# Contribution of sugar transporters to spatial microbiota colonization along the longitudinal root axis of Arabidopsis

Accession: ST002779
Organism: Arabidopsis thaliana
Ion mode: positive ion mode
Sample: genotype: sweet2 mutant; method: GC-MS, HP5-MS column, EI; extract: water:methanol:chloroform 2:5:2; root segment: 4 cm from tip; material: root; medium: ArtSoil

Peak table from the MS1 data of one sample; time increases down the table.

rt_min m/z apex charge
19.46 361.1 3.2e3 1
19.48 179.0 2.5e3 -
19.51 221.1 9.2e3 1
19.51 295.1 4.9e3 1
19.51 345.2 4.6e3 -
19.51 68.0 2.2e3 -
19.51 218.1 1.1e4 -
19.51 246.1 1.0e4 1
19.51 232.1 8.2e3 1
19.51 128.0 3.6e3 -
19.51 373.2 3.5e3 1
19.51 369.1 3.1e3 -
19.51 142.1 2.9e3 -
19.51 260.1 2.6e3 1
19.51 102.0 2.3e3 -
19.51 157.0 2.0e3 -
19.52 355.1 4.1e3 -
19.52 273.1 3.3e3 1
19.55 219.1 4.2e3 -
19.58 397.4 5.2e3 -
19.58 129.0 4.0e3 -
19.58 132.0 3.8e3 -
19.58 145.0 3.4e3 -
19.59 117.0 7.5e3 1
19.59 398.3 2.3e3 1
19.67 204.1 6.2e3 -
19.76 221.1 3.5e3 -
19.77 129.0 9.1e3 -
19.96 102.1 1.7e4 -
19.96 87.0 7.5e3 -
19.96 83.0 6.3e3 -
19.96 421.2 3.7e3 -
19.96 466.2 3.6e3 -
19.96 310.9 3.2e3 1
19.96 195.0 2.8e3 -
19.96 336.1 2.5e3 -
19.96 211.0 2.3e3 -
19.96 214.1 2.1e3 -
19.96 173.0 1.9e4 1
19.96 175.0 1.8e4 -
19.96 113.0 1.8e4 -
19.96 141.1 1.8e4 -
19.96 81.0 1.7e4 1
19.96 89.0 1.6e4 1
19.96 303.1 1.6e4 -
19.96 255.1 1.6e4 -
19.96 116.0 1.6e4 -
19.96 109.0 1.6e4 1
19.96 127.0 1.5e4 -
19.96 115.0 1.5e4 -
19.96 318.2 1.5e4 -
19.96 242.1 1.4e4 -
19.96 156.1 1.4e4 -
19.96 153.1 1.3e4 -
19.96 304.1 1.3e4 -
19.96 161.1 1.2e4 -
19.96 464.3 1.2e4 1
19.96 181.1 1.2e4 -
19.96 202.1 1.2e4 -
19.96 187.1 1.2e4 -
19.96 139.0 1.1e4 -
19.96 234.1 1.0e4 -
19.96 433.2 1.0e4 1
19.96 151.0 9.9e3 1
19.96 374.2 9.8e3 1
19.96 373.2 9.3e3 -
19.96 277.1 9.2e3 -
19.96 228.1 8.7e3 -
19.96 99.0 8.6e3 -
19.96 167.1 7.9e3 -
19.96 256.1 7.4e3 -
19.96 85.0 7.2e3 -
19.96 310.2 4.8e3 -
19.96 97.0 4.8e3 -
19.96 88.0 4.7e3 -
19.96 239.0 4.7e3 -
19.96 379.1 4.4e3 -
19.96 176.0 4.3e3 -
19.96 182.0 4.3e3 -
19.96 140.0 4.2e3 -
19.96 393.1 3.7e3 -
19.96 405.1 3.5e3 -
19.96 188.1 3.5e3 -
19.96 287.1 3.3e3 -
19.96 288.1 3.3e3 -
19.96 381.1 3.0e3 1
19.96 125.0 2.7e3 -
19.96 391.1 2.1e3 -
19.96 301.0 2.1e3 -
19.96 186.0 2.1e3 -
19.96 265.0 1.9e4 1
19.96 201.1 1.6e4 -
19.96 279.1 1.4e4 -
19.96 289.1 1.3e4 -
19.96 463.2 1.2e4 -
19.96 359.1 1.1e4 -
19.96 263.1 9.7e3 1
19.96 275.1 9.2e3 1
19.96 467.2 8.6e3 1
19.96 377.2 7.6e3 -
19.96 278.1 6.1e3 -
19.96 154.1 5.6e3 -
19.96 235.1 5.6e3 -
19.96 280.1 5.4e3 -
19.96 481.3 4.8e3 1
19.96 329.0 4.7e3 -
19.96 67.0 4.3e3 -
19.96 378.2 3.9e3 -
19.96 285.1 3.8e3 1
19.96 61.0 3.6e3 -
19.96 577.2 3.6e3 -
19.96 213.0 3.3e3 -
19.96 225.0 3.1e3 1
19.96 330.1 3.0e3 -
19.96 250.9 2.9e3 -
19.96 162.1 2.9e3 -
19.96 315.1 2.5e3 -
19.96 565.2 2.4e3 1
19.96 487.1 2.4e3 1
19.96 126.0 2.3e3 -
19.96 443.1 2.2e3 1
19.96 68.0 2.1e3 -
19.96 536.0 2.0e3 -
19.97 415.1 1.9e4 1
19.97 401.0 1.8e4 1
19.97 327.0 1.5e4 1
19.97 505.2 1.3e4 1
19.97 325.0 1.2e4 1
19.97 335.1 1.0e4 -
19.97 399.0 7.8e3 -
19.97 339.0 7.8e3 -
19.97 111.0 7.1e3 -
19.97 417.1 5.8e3 1
19.97 489.1 5.8e3 1
19.97 290.1 5.5e3 -
19.97 403.0 5.4e3 1
19.97 461.0 5.3e3 1
19.97 114.0 5.2e3 -
19.97 400.0 4.1e3 -
19.97 353.1 3.3e3 -
19.97 449.2 3.1e3 -
19.97 340.0 3.1e3 -
19.97 477.1 2.6e3 1
19.97 578.2 2.5e3 -
19.97 491.1 2.4e3 1
19.97 383.0 2.3e3 -
19.97 473.0 2.2e3 -
19.97 337.1 2.2e3 -
19.97 237.0 2.1e3 -
19.97 380.1 2.0e3 -
19.97 475.0 5.8e3 1
19.97 459.0 4.4e3 1
19.97 66.0 4.2e3 -
19.97 413.1 4.1e3 1
19.97 535.0 3.5e3 -
19.97 385.0 3.1e3 1
19.97 533.0 2.0e3 -
19.98 197.0 1.0e4 1
20.01 83.0 4.2e3 -
20.01 82.0 2.2e3 -
20.01 202.1 2.2e3 -
20.01 84.0 2.1e3 -
20.02 239.2 1.7e4 1
20.02 201.1 8.2e3 -
20.02 329.2 4.7e3 -
20.02 213.1 4.4e3 -
20.02 71.1 3.4e3 -
20.02 159.0 3.2e3 -
20.02 95.0 2.9e3 -
20.02 98.0 2.8e3 -
20.02 139.1 2.6e3 -
20.02 313.2 5.6e3 1
20.02 417.2 2.3e3 -
20.10 215.1 2.4e3 -
20.10 97.1 5.2e3 -
20.10 159.1 4.4e3 1
20.10 85.1 4.2e3 -
20.10 132.0 3.9e3 -
20.10 113.1 3.1e3 -
20.10 172.0 2.8e3 -
20.10 201.1 1.1e4 1
20.10 131.0 9.5e3 -
20.10 111.1 6.9e3 -
20.10 213.1 5.3e3 1
20.10 145.1 4.4e3 -
20.10 247.1 4.2e3 1
20.10 95.1 4.0e3 -
20.10 70.1 3.9e3 -
20.10 98.0 3.7e3 -
20.10 231.1 3.6e3 -
20.10 81.0 3.0e3 -
20.10 229.1 2.9e3 -
20.10 246.1 2.8e3 -
20.10 139.1 2.8e3 -
20.10 84.0 2.8e3 -
20.10 91.0 2.6e3 -
20.10 173.0 2.6e3 -
20.10 228.1 2.1e3 -
20.11 329.2 7.3e3 1
20.11 117.0 7.0e3 -
